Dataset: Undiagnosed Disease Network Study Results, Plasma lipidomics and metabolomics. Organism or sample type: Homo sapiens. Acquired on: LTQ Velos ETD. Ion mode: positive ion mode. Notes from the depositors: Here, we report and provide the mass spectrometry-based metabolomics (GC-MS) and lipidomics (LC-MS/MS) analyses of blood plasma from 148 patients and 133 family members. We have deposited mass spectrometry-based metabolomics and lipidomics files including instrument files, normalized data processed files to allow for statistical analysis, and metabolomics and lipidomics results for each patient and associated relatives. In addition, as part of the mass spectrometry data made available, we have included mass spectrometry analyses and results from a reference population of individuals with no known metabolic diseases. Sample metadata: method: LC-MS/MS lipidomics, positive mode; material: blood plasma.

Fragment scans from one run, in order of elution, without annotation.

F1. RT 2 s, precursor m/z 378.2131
big peaks, 25-100%: 361.1228; 360.1788; 156.9965; 99.0436; 115.1529; 248.1812; 343.2520; 113.0667
mid-size peaks, 5-25%: 141.0966; 111.0799; 159.0449; 101.0855; 139.0771; 315.1989

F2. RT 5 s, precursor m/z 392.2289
big peaks, 25-100%: 375.1599; 374.2284; 157.1517
mid-size peaks, 5-25%: 113.0961; 357.1680; 99.0233; 97.0902; 149.0308; 329.0499; 115.0677; 341.2147; 111.0626; 125.1157; 123.1665

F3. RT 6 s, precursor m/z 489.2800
big peaks, 25-100%: 471.2905; 472.2784; 480.8649; 359.2974; 401.2755
mid-size peaks, 5-25%: 429.2250; 431.2935; 357.0919; 445.4124; 443.3137; 470.3696; 454.3471; 369.2141; 255.0173

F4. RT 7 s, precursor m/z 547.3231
big peaks, 25-100%: 529.3922; 530.2436; 528.7041; 417.3401; 487.2278; 489.2045; 449.1601; 512.3915
mid-size peaks, 5-25%: 459.3026; 503.3849; 427.2191; 473.2707; 361.2190; 343.2090

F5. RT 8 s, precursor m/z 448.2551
big peaks, 25-100%: 431.1832; 413.1143; 430.3039; 318.1546
mid-size peaks, 5-25%: 169.0520; 99.0264; 115.0254; 123.0514; 113.0542; 97.0911; 371.1491; 157.1362; 403.3282; 385.2032

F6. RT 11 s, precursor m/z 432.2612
big peaks, 25-100%: 416.2108; 415.2927
mid-size peaks, 5-25%: 398.2036; 373.2639; 397.2804; 389.1934; 313.1903; 387.1694; 414.4960; 123.0900; 345.2493; 319.0049; 322.7472; 424.9980

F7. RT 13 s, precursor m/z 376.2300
big peaks, 25-100%: 359.1992; 341.1512; 157.0724; 99.0285
mid-size peaks, 5-25%: 358.3886; 169.0807; 97.0929; 113.0925; 299.1573; 123.1497; 316.1655; 313.2166; 246.1500; 331.2682

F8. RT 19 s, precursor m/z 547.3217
big peaks, 25-100%: 529.4606; 530.3125; 528.7111; 512.3336; 417.3671; 487.1098; 449.1385
mid-size peaks, 5-25%: 489.1462; 459.2549; 357.0519; 503.3319; 485.4579; 511.3135; 501.3831

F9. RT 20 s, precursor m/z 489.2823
big peaks, 25-100%: 471.3065; 472.2724; 480.8350
mid-size peaks, 5-25%: 429.1457; 454.2821; 431.1600; 401.0817; 445.2383; 470.5438; 443.3647; 415.2134; 369.2803; 285.2381; 413.2126

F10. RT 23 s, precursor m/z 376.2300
big peaks, 25-100%: 359.2109; 157.0670; 341.1963; 99.0671
mid-size peaks, 5-25%: 97.0844; 313.1614; 331.2893; 169.1129; 123.1144; 113.1121; 299.2469; 316.2174; 246.1447; 115.0675

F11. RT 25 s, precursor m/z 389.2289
big peaks, 25-100%: 372.1990; 371.2670
mid-size peaks, 5-25%: 343.3281; 329.2930; 326.2495; 344.1871; 353.3097; 331.3299; 354.2502; 347.2573; 325.3099; 269.2100; 259.1399; 123.1566

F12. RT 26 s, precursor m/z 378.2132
big peaks, 25-100%: 361.1336; 156.9910; 360.2390; 99.0388; 97.0224; 115.1350; 113.0945; 101.0981; 343.3145; 141.0995
mid-size peaks, 5-25%: 111.0671; 248.2054; 159.0935; 139.1499

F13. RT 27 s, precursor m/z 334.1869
big peaks, 25-100%: 317.1466; 101.0659; 316.2489; 169.1213; 97.0873; 157.1829
mid-size peaks, 5-25%: 171.1282; 299.2110; 115.0524; 99.1324; 113.0561; 123.0866; 167.1091; 149.1147

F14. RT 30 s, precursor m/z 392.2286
big peaks, 25-100%: 375.1669; 374.3524; 357.1485; 157.1134
mid-size peaks, 5-25%: 99.0651; 113.1201; 97.0877; 329.1518; 115.0473; 111.1192; 169.1393; 332.1663; 262.2632; 101.0650

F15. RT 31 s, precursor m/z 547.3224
big peaks, 25-100%: 529.3737; 530.2316; 547.3163; 487.1652; 528.6521; 417.3269; 512.2275; 489.2612
mid-size peaks, 5-25%: 449.1097; 471.2495; 459.2531; 511.2974; 503.1056; 253.0287

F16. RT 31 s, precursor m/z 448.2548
big peaks, 25-100%: 431.2005; 413.2219; 318.1877; 430.3723; 169.0904
mid-size peaks, 5-25%: 98.9837; 157.0000; 114.9953; 123.0873; 109.0195; 97.0694; 371.2619; 388.2771; 113.0257

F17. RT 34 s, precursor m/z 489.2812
big peaks, 25-100%: 471.2895; 472.3474; 480.8187; 454.3086
mid-size peaks, 5-25%: 429.2915; 401.1591; 470.2509; 359.3711; 431.2557; 255.2183; 426.3630; 369.2178; 443.3227; 123.0602

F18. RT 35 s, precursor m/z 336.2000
big peaks, 25-100%: 318.3637; 319.1403
mid-size peaks, 5-25%: 101.1176; 300.3222; 273.0955; 115.0367; 278.3386; 301.1778; 276.3427; 185.0497; 97.1129; 294.2325; 204.2356; 222.1170

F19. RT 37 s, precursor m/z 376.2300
big peaks, 25-100%: 359.1349; 157.0242; 341.1666; 99.0180
mid-size peaks, 5-25%: 358.3052; 97.0322; 169.0918; 113.1053; 299.1370; 331.1319; 115.0486; 111.0825; 313.3223; 141.0980

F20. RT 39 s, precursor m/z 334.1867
big peaks, 25-100%: 317.1786; 316.2595; 97.0790; 101.0951; 299.1819
mid-size peaks, 5-25%: 169.0876; 157.1737; 113.0839; 99.0705; 171.1344; 149.1053; 155.1489; 271.1883; 167.0399

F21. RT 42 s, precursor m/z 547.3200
big peaks, 25-100%: 529.3920; 530.2732; 512.2323; 417.2228; 528.5513; 489.2496
mid-size peaks, 5-25%: 459.2235; 449.2469; 427.2073; 503.3288; 487.1637; 511.3154; 303.1930; 484.3329

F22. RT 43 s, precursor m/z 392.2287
big peaks, 25-100%: 375.1791; 374.2904; 157.0083; 357.2110
mid-size peaks, 5-25%: 99.1004; 113.0362; 329.2633; 262.0894; 97.0376; 123.1584; 115.1364; 149.0448; 332.1721; 356.2985

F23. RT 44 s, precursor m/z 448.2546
big peaks, 25-100%: 431.2115; 413.1859; 430.4231; 318.2191
mid-size peaks, 5-25%: 169.0503; 371.2657; 403.2578; 115.0199; 123.1628; 99.0741; 113.0802; 157.0036; 97.0994; 109.1334

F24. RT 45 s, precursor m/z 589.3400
big peaks, 25-100%: 571.2849; 572.2843; 459.2368; 554.3928; 501.3287
mid-size peaks, 5-25%: 491.1016; 529.2310; 531.3628; 401.2404; 457.1913; 285.1678; 273.0740; 385.0436; 254.9066

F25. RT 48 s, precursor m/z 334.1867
big peaks, 25-100%: 317.1361; 316.1334; 171.1711; 97.0106; 157.1090; 169.1441; 115.1051
mid-size peaks, 5-25%: 299.2715; 113.0973; 167.1357; 111.0622; 125.1208; 204.2027; 141.0520

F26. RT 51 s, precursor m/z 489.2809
big peaks, 25-100%: 472.2256; 480.9115; 471.1885; 454.3400
mid-size peaks, 5-25%: 391.2000; 401.2971; 431.2941; 429.3333; 359.2400; 123.0241; 453.3109; 369.3125; 412.2535; 426.4335

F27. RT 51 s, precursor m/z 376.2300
big peaks, 25-100%: 359.1683; 157.0107; 341.1129; 99.0260
mid-size peaks, 5-25%: 358.3379; 97.0505; 313.2625; 113.0511; 111.1324; 331.2513; 169.0895; 299.1940; 141.1189; 115.0592

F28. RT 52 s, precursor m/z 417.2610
big peaks, 25-100%: 401.2157; 383.2329
mid-size peaks, 5-25%: 400.2234; 355.2659; 341.1502; 373.3263; 99.0881; 157.1310; 113.0638; 169.1464; 358.0683; 97.1085; 123.1140; 109.1006

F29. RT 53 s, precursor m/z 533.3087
big peaks, 25-100%: 516.2715; 515.2943; 524.8456; 498.3644; 403.2859; 473.1604; 475.2645; 435.1725; 445.2459
mid-size peaks, 5-25%: 521.9128; 514.4738; 489.2875; 457.2458; 470.3786

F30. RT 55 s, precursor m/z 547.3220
big peaks, 25-100%: 529.4144; 530.3195; 528.6285; 417.2492; 512.3463; 503.3933; 489.3172; 449.2540; 487.1893
mid-size peaks, 5-25%: 427.0679; 459.2637; 538.4843; 343.2196; 399.2219
